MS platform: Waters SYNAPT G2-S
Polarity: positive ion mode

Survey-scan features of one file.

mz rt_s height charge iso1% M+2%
249.146 437 9.2e2 - - -
491.220 437 8.9e2 - - -
305.245 437 6.8e2 - - -
495.254 441 2.4e3 - - -
140.068 441 1.6e3 - - -
293.209 441 1.2e3 - - -
485.211 441 6.9e2 - - -
373.199 441 6.7e2 - - -
257.151 441 4.3e2 - - -
441.183 445 4.5e3 - - -
359.181 445 4.5e3 - - -
413.305 445 1.3e3 - - -
555.276 445 9.4e2 - - -
240.231 445 7.1e2 - - -
463.227 445 5.6e2 - - -
515.279 449 3.7e3 - - -
217.032 449 3.2e3 - - -
464.279 449 1.1e3 - - -
507.254 449 9.9e2 - - -
347.220 449 6.2e2 - - -
511.243 449 5.4e2 - - -
144.992 449 3.7e2 - - -
551.282 449 3.5e2 - - -
323.218 449 3.5e2 - - -
493.274 454 3.6e3 - - -
268.262 454 2.8e3 - - -
449.248 454 2.7e3 1 38 -
443.198 454 2.6e3 - - -
441.244 454 2.2e3 - - -
537.299 454 1.8e3 1 52 -
487.228 454 1.7e3 - - -
385.290 454 1.2e3 - - -
205.194 454 9.3e2 - - -
581.326 454 8.6e2 - - -
397.180 454 8.4e2 - - -
553.265 454 7.0e2 - - -
193.158 454 5.6e2 - - -
491.295 454 4.9e2 - - -
635.372 457 2.1e3 - - -
471.251 457 1.9e3 - - -
449.285 457 4.0e2 - - -
286.309 462 1.1e3 - - -
519.322 462 3.6e2 - - -
367.206 465 3.5e3 - - -
317.323 465 2.4e3 - - -
350.252 465 2.0e3 - - -
414.270 465 4.2e2 - - -
531.252 469 1.8e3 - - -
330.205 469 1.5e3 - - -
300.325 469 1.1e3 - - -
371.159 469 7.7e2 - - -
407.333 469 3.7e2 - - -
221.154 469 3.6e2 - - -
112.967 474 4.9e2 - - -
525.300 474 2.9e2 - - -
355.184 474 1.8e2 - - -
575.280 477 2.1e3 1 8 -
258.278 477 1.3e3 - - -
473.342 477 8.2e2 - - -
125.082 477 4.5e2 - - -
193.131 477 3.1e2 - - -
311.219 477 2.9e2 - - -
158.964 477 2.4e2 - - -
105.953 477 2.2e2 - - -
221.162 477 2.1e2 - - -
337.233 482 4.7e3 - - -
619.305 482 2.9e3 - - -
100.957 482 2.3e3 - - -
345.202 482 1.2e3 - - -
245.150 482 7.8e2 - - -
635.279 482 5.7e2 - - -
301.160 482 2.3e2 - - -
287.154 482 2.0e2 - - -
307.186 485 4.9e3 - - -
351.212 485 6.3e2 - - -
261.129 485 3.5e2 - - -
181.071 485 3.4e2 - - -
116.972 485 2.8e2 - - -
663.330 490 3.7e3 1 31 -
375.211 490 3.1e3 - - -
115.964 490 1.7e3 - - -
561.393 490 1.3e3 - - -
171.099 490 5.2e2 - - -
175.131 490 5.2e2 - - -
287.198 490 2.8e2 - - -
268.298 490 2.6e2 - - -
213.112 490 1.9e2 - - -
327.250 490 1.7e2 - - -
707.356 493 3.7e3 - - -
395.238 493 1.2e3 - - -
605.419 493 1.0e3 - - -
649.450 493 7.4e2 - - -
367.243 493 7.0e2 - - -
249.180 493 5.8e2 - - -
327.192 493 5.6e2 - - -
271.185 493 3.3e2 - - -
751.384 497 2.7e3 - - -
241.177 497 1.9e3 - - -
795.405 497 1.6e3 - - -
436.342 497 7.4e2 - - -
767.360 497 4.8e2 - - -
215.889 497 2.5e2 - - -
237.147 501 1.6e3 - - -
329.206 501 1.1e3 - - -
249.182 501 1.0e3 - - -
453.224 501 1.0e3 - - -
839.431 501 1.0e3 - - -
239.088 505 4.3e2 - - -
125.107 505 2.5e2 - - -
289.153 510 2.1e3 - - -
360.361 510 1.4e3 - - -
161.096 510 6.2e2 - - -
102.955 510 4.7e2 - - -
315.191 510 3.4e2 - - -
257.135 510 3.2e2 - - -
220.111 510 2.8e2 - - -
157.083 510 2.8e2 - - -
143.980 510 2.5e2 - - -
200.199 510 2.0e2 - - -
139.988 513 3.7e3 1 12 42
385.175 513 1.6e3 - - -
263.197 513 7.2e2 - - -
165.990 513 5.8e2 - - -
233.077 513 3.3e2 - - -
365.227 513 3.2e2 - - -
200.861 513 2.1e2 - - -
381.107 518 3.7e3 - - -
430.386 518 1.4e3 - - -
385.177 518 1.3e3 - - -
133.064 518 1.3e3 - - -
105.034 518 6.1e2 - - -
313.233 521 4.4e3 - - -
335.217 521 3.8e3 - - -
610.352 521 3.8e3 - - -
630.018 521 3.7e3 3 75 -
659.367 521 2.7e3 - - -
623.375 521 2.6e3 - - -
395.238 521 2.3e3 - - -
669.382 521 2.2e3 - - -
698.406 521 1.1e3 - - -
518.323 521 6.9e2 - - -
591.324 521 6.4e2 - - -
100.510 521 5.4e2 - - -
273.095 521 4.4e2 - - -
521.967 525 5.4e3 3 106 -
771.453 525 4.6e3 - - -
596.010 525 3.3e3 - - -
279.192 525 1.4e3 - - -
317.207 525 1.3e3 - - -
567.327 525 1.3e3 - - -
277.213 525 9.2e2 - - -
133.086 525 4.1e2 - - -
507.291 530 4.8e3 3 52 -
149.023 530 3.0e3 - - -
124.965 530 1.5e3 - - -
757.430 530 1.5e3 - - -
721.391 530 1.3e3 - - -
512.950 530 1.1e3 - - -
117.960 530 8.7e2 - - -
720.423 530 6.6e2 - - -
319.224 530 5.5e2 - - -
126.960 530 5.0e2 - - -
350.253 530 3.1e2 - - -
625.355 533 3.9e3 - - -
177.113 533 4.6e2 - - -
605.337 533 3.9e2 - - -
493.277 538 2.8e3 - - -
383.181 538 9.5e2 - - -
171.149 538 9.2e2 - - -
569.307 538 7.0e2 - - -
563.854 538 3.6e2 - - -
283.223 541 4.2e3 - - -
228.232 541 3.5e3 - - -
787.454 541 3.3e3 - - -
327.249 541 1.8e3 - - -
321.238 541 1.2e3 - - -
350.264 546 3.1e3 - - -
551.351 546 2.9e3 - - -
550.426 546 1.7e3 - - -
291.229 546 1.1e3 - - -
769.459 546 1.0e3 - - -
668.400 546 9.7e2 - - -
363.248 550 3.4e3 - - -
399.212 550 9.8e2 - - -
349.232 550 5.0e2 - - -
561.357 558 1.5e3 - - -
561.394 558 1.3e3 - - -
307.223 558 7.0e2 - - -
398.239 558 6.6e2 - - -
134.068 558 2.8e2 - - -
313.213 561 2.4e3 - - -
535.319 561 1.9e3 - - -
517.366 561 1.4e3 - - -
305.244 561 1.2e3 - - -
374.302 561 1.1e3 - - -
195.122 561 8.9e2 - - -
151.096 561 5.7e2 - - -
118.065 561 4.3e2 - - -
590.378 566 4.6e3 1 24 -
427.243 566 2.9e3 - - -
